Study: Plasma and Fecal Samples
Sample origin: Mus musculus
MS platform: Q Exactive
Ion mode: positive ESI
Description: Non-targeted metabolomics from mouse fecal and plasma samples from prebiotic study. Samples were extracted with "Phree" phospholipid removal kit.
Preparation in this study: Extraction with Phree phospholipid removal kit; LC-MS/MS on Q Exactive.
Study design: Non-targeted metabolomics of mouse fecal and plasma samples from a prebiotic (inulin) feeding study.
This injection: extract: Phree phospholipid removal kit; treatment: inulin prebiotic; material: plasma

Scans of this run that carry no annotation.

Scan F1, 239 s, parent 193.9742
strong (>30%): 111.9688 153.0278 171.0381
medium (5-30%): 82.9339 108.9613 129.9792 130.0167 135.0444 141.9703 142.9781 151.0120 152.9474 153.0407 169.0224 170.9583 170.9734 181.0340
weak (<5%): 107.9600

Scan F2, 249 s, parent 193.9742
strong (>30%): 111.9689 153.0282 171.0381
medium (5-30%): 82.9342 108.9621 129.9796 130.0175 135.0442 141.9713 142.9783 151.0120 152.0708 152.9470 153.0415 169.0226 170.9587 170.9741 181.0340

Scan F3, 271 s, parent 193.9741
strong (>30%): 111.9689 153.0281 171.0381
medium (5-30%): 87.0922 98.0609 108.9617 129.9791 130.0172 135.0443 141.9705 142.9791 151.0114 152.9484 153.0415 162.0557 169.0223 170.9590 170.9740

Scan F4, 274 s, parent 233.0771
strong (>30%): 233.0767
medium (5-30%): 215.0890
weak (<5%): 122.9318 142.0515 164.9196 164.9320 187.0947 192.0557 215.0706

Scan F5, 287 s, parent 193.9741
strong (>30%): 111.9688 153.0276 171.0380
medium (5-30%): 82.9339 98.0606 108.9616 129.9792 130.0170 135.0445 141.9708 142.9784 151.0122 152.9474 153.0408 169.0218 170.9585 170.9734 181.0335

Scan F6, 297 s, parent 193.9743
strong (>30%): 111.9688 153.0277 171.0381
medium (5-30%): 98.0606 108.9616 129.9795 130.0168 135.0444 141.9707 142.9783 151.0120 152.9473 153.0410 169.0224 170.9587 170.9735 181.0336
weak (<5%): 152.0713

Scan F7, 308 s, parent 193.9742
strong (>30%): 108.9613 111.9688 129.9792 130.0174 135.0445 152.9471 153.0278 153.0410 170.9734 171.0380
medium (5-30%): 82.9340 98.0609 112.0075 141.9708 149.0602 152.0717 169.0224 170.9586

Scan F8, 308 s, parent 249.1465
strong (>30%): 249.1464
medium (5-30%): 84.9604 125.9867 143.9970 184.9517 202.9620 231.0834
weak (<5%): 102.9707 105.0310 205.1192

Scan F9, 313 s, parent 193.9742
strong (>30%): 111.9689 153.0281 171.0380
medium (5-30%): 82.9340 98.0609 107.9605 108.9615 129.9793 130.0170 135.0444 141.9710 151.0116 152.9491 153.0415 169.0221 170.9589 170.9738 181.0345

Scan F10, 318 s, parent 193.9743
strong (>30%): 111.9689 135.0444 153.0276 171.0380
medium (5-30%): 82.9340 87.0924 108.9617 129.9795 130.0171 141.9709 142.9787 151.0119 152.9471 153.0410 169.0223 170.9584 170.9736 181.0338

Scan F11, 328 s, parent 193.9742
strong (>30%): 111.9688 135.0443 153.0276 171.0381
medium (5-30%): 82.9340 87.0922 108.9615 129.9795 130.0167 141.9708 142.9785 151.0122 152.9481 153.0409 169.0226 170.9585 170.9734 181.0335

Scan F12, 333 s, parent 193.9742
strong (>30%): 111.9688 135.0444 153.0275 153.0409 171.0380
medium (5-30%): 107.9604 108.9614 129.9793 130.0173 141.9704 142.9784 148.0751 151.0123 152.9474 169.0226 170.9582 170.9734 181.0336

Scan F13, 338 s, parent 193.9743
strong (>30%): 111.9688 135.0443 153.0281 153.0415 171.0380
medium (5-30%): 87.0925 98.0609 108.9617 129.9792 130.0170 141.9710 151.0126 152.9488 166.0874 169.0224 170.9589 170.9741 181.0346

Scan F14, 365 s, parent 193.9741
strong (>30%): 111.9689 135.0443 153.0276 153.0409 171.0380
medium (5-30%): 98.0607 108.9618 129.9794 130.0172 141.9709 142.9783 151.0118 152.9478 162.0552 169.0221 170.9610 170.9735 181.0343

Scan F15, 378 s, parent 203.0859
strong (>30%): 203.0858
medium (5-30%): 84.9605 135.0033 162.0079 162.0552
weak (<5%): 95.8961 97.1019 125.0962 159.8602

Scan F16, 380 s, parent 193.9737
strong (>30%): 111.9689 135.0443 153.0276 153.0409 171.0381
medium (5-30%): 82.9339 87.0924 108.9617 125.9651 129.9792 130.0167 141.9707 151.0123 152.9469 169.0222 170.9586 170.9735 181.0348

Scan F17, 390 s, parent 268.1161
strong (>30%): 90.9773 153.0523 158.9643
medium (5-30%): 136.0621 154.0601 227.0797 268.1166
weak (<5%): 108.0422 120.8743 137.0384 183.9991

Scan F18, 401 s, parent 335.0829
strong (>30%): 253.0171 254.0248 308.0719 335.0828
weak (<5%): 271.0278

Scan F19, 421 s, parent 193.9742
strong (>30%): 111.9689 135.0444 153.0276 153.0410 171.0382
medium (5-30%): 98.0605 107.9608 108.9615 129.9794 130.0170 141.9708 142.9786 151.0116 152.9479 166.0858 169.0221 170.9582 170.9733

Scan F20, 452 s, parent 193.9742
strong (>30%): 111.9688 130.0169 135.0443 153.0276 153.0409 171.0381
medium (5-30%): 98.0608 107.9605 108.9615 125.9643 129.9793 141.9707 151.0123 152.9479 154.0251 169.0231 170.9588 170.9735

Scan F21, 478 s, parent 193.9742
strong (>30%): 111.9688 129.9791 130.0170 135.0443 153.0278 153.0409 170.9583 171.0381
medium (5-30%): 98.0607 108.9615 125.9648 141.9704 142.9786 152.9484 166.0864 169.0221 170.9735 181.0341

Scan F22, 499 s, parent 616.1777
strong (>30%): 557.1638 616.1779
medium (5-30%): 498.1521

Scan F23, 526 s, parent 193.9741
strong (>30%): 111.9689 129.9790 130.0170 135.0442 153.0276 153.0409 171.0380
medium (5-30%): 98.0604 108.9616 125.9650 141.9706 142.9781 152.0700 152.9479 166.0865 169.0222 170.9584 170.9735

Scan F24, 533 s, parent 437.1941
strong (>30%): 437.1906
medium (5-30%): 301.1752
weak (<5%): 87.0449 100.0591 221.9984 280.9298

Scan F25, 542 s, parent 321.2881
strong (>30%): 321.2880
medium (5-30%): 303.1412
weak (<5%): 81.0706 87.0091 90.9774 176.9720 187.1496 188.1964 209.0058 263.1995 303.2313 312.9912 313.0254

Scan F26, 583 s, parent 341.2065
strong (>30%): 310.3108 324.3268 341.2070
weak (<5%): 81.0706 95.0861 97.1018 109.1019

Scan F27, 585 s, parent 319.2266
strong (>30%): 319.2249
medium (5-30%): 81.0707 87.0448 91.0549 93.0704 95.0861 97.0653 105.0704 107.0861 111.0810 115.0394 119.0860 133.1016 149.0964 177.0911 189.1642 255.1271 301.2165

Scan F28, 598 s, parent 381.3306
strong (>30%): 381.3302
medium (5-30%): 129.0482 145.0430 363.3203
weak (<5%): 77.0060 78.8868 83.0222 109.1019 113.0171 131.0276 147.0219 321.2396 331.7172 345.2733 347.2892 365.2986

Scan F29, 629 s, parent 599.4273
strong (>30%): 230.1177 232.1334 276.1232 322.1287 378.1914
medium (5-30%): 169.0497 202.1229 203.1068 204.1385 248.1283 258.1126 260.1283 278.1389 294.1337 304.1181 508.3276
weak (<5%): 332.1858 340.1393

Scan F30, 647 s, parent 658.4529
strong (>30%): 187.0756 215.0705 233.0811 243.0654 261.0760 263.0916 289.1435 307.0814 317.1386 363.2167 391.2119
medium (5-30%): 219.0654 261.1488 275.1279 279.0866 325.0921 335.1492 381.1548

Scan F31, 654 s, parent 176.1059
strong (>30%): 134.0715 135.0792 176.1058
medium (5-30%): 82.0532 94.0531
weak (<5%): 93.0453 95.0609 108.0686 109.0400 153.0897

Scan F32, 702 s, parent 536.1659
strong (>30%): 299.0619
medium (5-30%): 91.0579 149.0450 167.0556 239.0950 281.0510 283.0306 344.9767 359.0287 415.0369
weak (<5%): 221.0844 223.0638 225.0431 503.1081

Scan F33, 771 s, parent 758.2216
strong (>30%): 167.0556 299.0619 359.0286
medium (5-30%): 91.0580 149.0450 221.0844 225.0431 239.0951 281.0509 283.0305 285.0098 344.9767 355.0702 415.0370 429.0891 503.1079
weak (<5%): 341.0177 342.9974

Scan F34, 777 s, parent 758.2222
strong (>30%): 167.0557 299.0620 359.0288
medium (5-30%): 91.0580 149.0451 221.0845 225.0431 239.0952 281.0512 285.0099 344.9768 355.0703 415.0372 429.0893 503.1085
weak (<5%): 89.0603 114.0738 283.0306

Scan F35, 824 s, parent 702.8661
strong (>30%): 158.9643 226.9517
medium (5-30%): 90.9773 294.9387 362.9267 430.9136
weak (<5%): 561.4989

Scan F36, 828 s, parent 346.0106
strong (>30%): 90.9773 112.1000 302.0197
medium (5-30%): 114.9354 162.0087 172.0293 174.0087 186.0450 217.0278 229.9982 236.9068 243.0067 253.8808 258.8819 276.8975 281.8740 346.0107
weak (<5%): 99.0922

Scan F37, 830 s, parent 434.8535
strong (>30%): 90.9773 220.9348 288.9222

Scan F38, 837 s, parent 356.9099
strong (>30%): 90.9773 220.9348 288.9221
medium (5-30%): 287.8850
weak (<5%): 288.8896 312.9639

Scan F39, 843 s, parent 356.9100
strong (>30%): 90.9773 220.9348 288.9223
medium (5-30%): 287.8860

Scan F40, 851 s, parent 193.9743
strong (>30%): 153.0276 171.0381
medium (5-30%): 98.0606 135.0445 141.9706 142.9783 151.0117 169.0223 170.9735 181.0339
weak (<5%): 82.9340 87.0923 111.9689 130.0170 148.0757 152.9482 170.9587 179.0183
